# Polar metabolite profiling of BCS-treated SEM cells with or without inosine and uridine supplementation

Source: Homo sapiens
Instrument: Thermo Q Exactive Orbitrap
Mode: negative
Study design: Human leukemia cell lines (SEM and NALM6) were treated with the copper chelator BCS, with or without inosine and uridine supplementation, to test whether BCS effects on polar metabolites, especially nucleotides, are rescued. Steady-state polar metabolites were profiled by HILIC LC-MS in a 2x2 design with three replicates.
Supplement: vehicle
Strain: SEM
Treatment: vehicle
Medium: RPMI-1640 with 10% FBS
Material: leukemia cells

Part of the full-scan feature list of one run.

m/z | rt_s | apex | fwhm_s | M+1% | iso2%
206.031 | 385 | 4.4e6 | 22 | 8 | -
323.062 | 385 | 3.5e6 | 43 | - | -
130.016 | 392 | 2.9e6 | 30 | 5 | -
135.031 | 393 | 6.2e6 | 10 | - | -
99.009 | 399 | 1.8e6 | 9 | - | -
195.052 | 405 | 7.6e6 | 20 | 7 | -
103.004 | 407 | 2.0e7 | 5 | - | -
367.069 | 407 | 2.5e6 | 20 | 15 | -
339.074 | 408 | 2.5e6 | 15 | 13 | -
245.043 | 409 | 3.8e6 | 16 | 6 | -
337.058 | 410 | 6.0e6 | 21 | 12 | -
309.063 | 410 | 5.9e6 | 16 | 9 | -
279.053 | 412 | 4.3e7 | 19 | 8 | 2
278.056 | 412 | 1.0e7 | 20 | - | -
336.061 | 412 | 1.8e6 | 19 | - | -
103.004 | 413 | 5.0e7 | 6 | - | -
165.041 | 413 | 2.3e7 | 16 | 5 | 2
320.998 | 413 | 2.0e6 | 15 | 12 | 11
75.009 | 414 | 2.0e6 | 12 | - | -
135.031 | 415 | 2.0e8 | 19 | 5 | 1
341.018 | 415 | 1.9e6 | 15 | - | -
163.026 | 416 | 2.1e8 | 19 | 6 | 1
307.048 | 416 | 7.4e7 | 23 | 10 | 2
306.051 | 416 | 1.8e7 | 23 | - | -
104.007 | 416 | 1.7e6 | 20 | - | -
327.057 | 417 | 5.4e6 | 17 | 12 | 4
349.039 | 417 | 1.8e6 | 21 | - | -
335.043 | 420 | 6.3e7 | 29 | 11 | 2
334.046 | 420 | 1.7e7 | 29 | - | -
355.052 | 420 | 3.0e6 | 28 | 13 | -
145.015 | 420 | 2.5e6 | 28 | - | -
136.034 | 423 | 5.8e6 | 12 | - | -
87.009 | 425 | 1.9e6 | 10 | - | -
365.993 | 431 | 3.6e6 | 22 | 18 | -
87.009 | 431 | 2.8e6 | 6 | - | -
309.046 | 432 | 6.5e6 | 31 | 13 | 3
94.981 | 434 | 2.7e6 | 65 | - | -
144.008 | 434 | 2.3e6 | 23 | - | -
351.038 | 436 | 2.1e6 | 20 | - | -
381.048 | 436 | 2.1e6 | 29 | 16 | -
99.009 | 437 | 1.9e6 | 8 | - | -
317.032 | 439 | 1.8e6 | 22 | 12 | -
145.009 | 441 | 1.8e6 | 13 | - | -
363.037 | 442 | 7.6e6 | 36 | 14 | 3
362.041 | 443 | 2.2e6 | 31 | - | -
145.009 | 444 | 2.5e6 | 22 | - | -
87.009 | 446 | 5.2e6 | 5 | - | -
99.009 | 446 | 2.8e6 | 9 | - | -
345.027 | 447 | 2.1e6 | 24 | - | -
145.020 | 449 | 2.9e6 | 20 | - | -
291.036 | 450 | 9.9e6 | 14 | 12 | 3
87.009 | 452 | 7.0e6 | 6 | - | -
145.021 | 452 | 4.2e6 | 22 | - | -
180.992 | 453 | 6.4e6 | 21 | 7 | 32
145.063 | 453 | 2.2e6 | 15 | - | -
292.072 | 453 | 1.6e6 | 18 | - | -
143.000 | 454 | 7.2e6 | 11 | - | -
145.015 | 455 | 6.5e8 | 22 | 6 | 1
331.072 | 455 | 4.6e6 | 45 | - | -
96.970 | 455 | 4.3e6 | 20 | - | -
337.041 | 455 | 4.1e6 | 20 | 16 | -
71.014 | 455 | 3.4e6 | 17 | 4 | -
191.021 | 457 | 3.5e7 | 47 | 6 | -
115.005 | 457 | 2.3e7 | 23 | - | -
173.010 | 457 | 1.1e7 | 58 | - | -
87.009 | 457 | 9.6e6 | 14 | - | -
99.009 | 457 | 5.7e6 | 17 | 4 | -
214.997 | 457 | 4.3e6 | 17 | 8 | 31
311.062 | 457 | 3.8e6 | 11 | 12 | -
231.051 | 457 | 3.6e6 | 13 | 11 | -
323.062 | 457 | 3.2e6 | 25 | - | -
161.010 | 457 | 2.8e6 | 29 | - | -
319.048 | 457 | 2.4e6 | 39 | - | -
364.057 | 457 | 2.2e6 | 17 | - | -
365.053 | 458 | 8.3e6 | 17 | 14 | -
337.058 | 458 | 7.6e6 | 18 | - | -
309.063 | 458 | 5.2e6 | 16 | - | -
383.047 | 458 | 2.1e6 | 15 | 17 | -
195.052 | 459 | 6.9e6 | 11 | 7 | -
165.041 | 460 | 1.5e8 | 10 | 5 | 1
226.997 | 461 | 4.0e7 | 16 | 8 | 32
339.074 | 461 | 1.5e7 | 11 | 12 | 22
143.000 | 461 | 1.2e7 | 11 | - | -
208.986 | 461 | 5.8e6 | 16 | 8 | 37
175.018 | 461 | 2.7e6 | 11 | - | -
111.010 | 461 | 2.6e6 | 33 | - | -
226.013 | 461 | 2.0e6 | 26 | - | -
338.078 | 462 | 4.1e6 | 11 | - | -
339.057 | 462 | 3.8e6 | 38 | 13 | -
98.967 | 462 | 2.1e6 | 31 | - | -
336.062 | 462 | 1.8e6 | 20 | - | -
96.970 | 463 | 4.7e6 | 13 | - | -
349.058 | 465 | 4.1e6 | 25 | 13 | -
135.031 | 466 | 1.0e7 | 6 | - | -
265.056 | 468 | 3.8e6 | 18 | 11 | -
168.014 | 468 | 2.0e6 | 13 | - | -
435.078 | 475 | 2.7e6 | 16 | 22 | -
145.063 | 477 | 1.5e7 | 10 | 5 | -
347.043 | 477 | 2.7e6 | 14 | 15 | -
375.037 | 480 | 1.1e7 | 9 | 17 | -
393.048 | 480 | 3.0e6 | 10 | - | -
245.030 | 481 | 5.1e6 | 16 | 10 | -
249.025 | 481 | 2.5e6 | 55 | - | -
119.036 | 483 | 2.5e6 | 14 | - | -
124.009 | 484 | 2.3e7 | 7 | 3 | 7
112.989 | 485 | 4.3e6 | 8 | - | -
175.005 | 485 | 2.9e6 | 20 | - | -
86.000 | 485 | 2.3e6 | 8 | - | -
300.039 | 487 | 1.2e7 | 15 | 13 | -
113.026 | 487 | 6.1e6 | 9 | - | -
175.049 | 487 | 4.8e6 | 5 | - | -
101.025 | 487 | 4.2e6 | 41 | - | -
174.998 | 487 | 3.3e6 | 11 | - | -
253.002 | 487 | 2.7e6 | 23 | - | -
322.021 | 487 | 2.2e6 | 18 | - | -
124.009 | 488 | 2.2e7 | 11 | 3 | 7
174.018 | 488 | 1.0e7 | 31 | - | -
361.047 | 488 | 1.7e6 | 26 | - | -
391.032 | 489 | 3.6e6 | 17 | - | -
175.030 | 490 | 2.3e8 | 7 | 4 | -
175.032 | 490 | 1.4e8 | 5 | 2 | -
175.020 | 490 | 6.4e7 | 10 | - | -
175.034 | 490 | 4.6e7 | 6 | 6 | -
71.014 | 490 | 4.9e6 | 17 | - | -
112.989 | 490 | 4.2e6 | 37 | - | -
116.008 | 491 | 5.0e6 | 30 | - | -
86.001 | 491 | 3.1e6 | 14 | - | -
359.042 | 492 | 4.8e7 | 39 | - | -
358.046 | 492 | 1.1e7 | 39 | - | -
375.002 | 492 | 2.6e6 | 16 | - | -
175.056 | 492 | 1.9e6 | 24 | - | -
87.009 | 493 | 2.9e7 | 29 | - | -
352.060 | 493 | 1.9e7 | 30 | 23 | -
99.009 | 493 | 4.4e6 | 40 | - | -
213.982 | 493 | 4.4e6 | 62 | - | -
175.026 | 495 | 4.7e9 | 16 | 7 | 1
115.005 | 495 | 1.1e8 | 31 | - | -
373.039 | 495 | 1.2e7 | 33 | - | -
131.036 | 495 | 1.8e6 | 30 | - | -
157.015 | 495 | 1.7e6 | 31 | - | -
394.965 | 496 | 1.5e8 | 5 | 15 | 8
257.981 | 496 | 1.8e7 | 5 | - | -
306.985 | 496 | 1.2e7 | 5 | - | -
113.026 | 496 | 7.0e6 | 23 | 9 | -
152.990 | 496 | 2.8e6 | 8 | - | -
211.002 | 496 | 2.7e6 | 22 | - | -
175.041 | 497 | 6.6e6 | 26 | - | -
175.012 | 498 | 7.6e6 | 24 | - | -
360.046 | 498 | 7.0e6 | 38 | - | -
85.029 | 498 | 2.9e6 | 47 | - | -
175.018 | 500 | 3.8e7 | 31 | - | -
394.965 | 501 | 1.3e8 | 5 | - | -
257.981 | 501 | 1.9e7 | 5 | - | -
396.960 | 501 | 1.2e7 | 5 | - | -
306.985 | 501 | 1.2e7 | 5 | - | -
570.998 | 501 | 5.3e6 | 5 | - | -
169.993 | 501 | 3.0e6 | 14 | - | -
351.057 | 503 | 1.3e8 | 30 | - | -
127.005 | 503 | 1.2e7 | 34 | - | -
175.086 | 503 | 9.1e6 | 7 | - | -
86.001 | 503 | 2.8e6 | 11 | - | -
175.048 | 503 | 2.3e6 | 15 | - | -
534.122 | 505 | 1.9e7 | 13 | 19 | -
175.045 | 506 | 2.8e6 | 11 | - | -
197.987 | 507 | 3.7e7 | 54 | - | -
175.010 | 507 | 3.3e6 | 9 | - | -
174.998 | 508 | 1.8e6 | 13 | - | -
83.014 | 508 | 1.7e6 | 44 | - | -
394.965 | 509 | 1.4e8 | 5 | 15 | 8
146.047 | 509 | 5.1e7 | 13 | 6 | 1
257.981 | 509 | 1.6e7 | 5 | - | -
306.985 | 509 | 1.6e7 | 5 | - | -
128.037 | 509 | 7.5e6 | 21 | - | -
570.997 | 509 | 6.8e6 | 5 | - | -
175.050 | 509 | 3.3e6 | 9 | - | -
259.984 | 509 | 2.9e6 | 3 | - | -
358.091 | 509 | 1.7e6 | 14 | - | -
155.000 | 511 | 3.0e6 | 37 | - | -
199.983 | 513 | 1.9e6 | 53 | - | -
406.008 | 514 | 6.2e6 | 11 | 18 | -
408.059 | 514 | 2.2e6 | 16 | 20 | -
277.056 | 515 | 6.8e6 | 37 | - | -
182.010 | 515 | 3.3e6 | 44 | - | -
229.977 | 515 | 3.3e6 | 15 | - | -
182.059 | 515 | 1.9e6 | 30 | - | -
174.042 | 516 | 5.9e6 | 13 | - | -
174.965 | 516 | 3.7e6 | 7 | - | -
198.991 | 516 | 3.2e6 | 51 | - | -
111.010 | 517 | 3.6e6 | 54 | - | -
321.046 | 517 | 1.9e6 | 18 | - | -
138.021 | 517 | 1.8e6 | 25 | - | -
96.970 | 519 | 2.2e6 | 38 | - | -
304.061 | 521 | 1.7e7 | 15 | 10 | 6
503.054 | 522 | 4.0e7 | 15 | 20 | 9
153.998 | 522 | 2.6e7 | 17 | - | -
506.058 | 522 | 8.2e6 | 15 | 18 | 9
145.015 | 522 | 4.7e6 | 13 | - | -
307.064 | 522 | 3.6e6 | 14 | - | -
94.981 | 522 | 3.2e6 | 23 | - | -
394.965 | 526 | 1.5e8 | 5 | 16 | 8
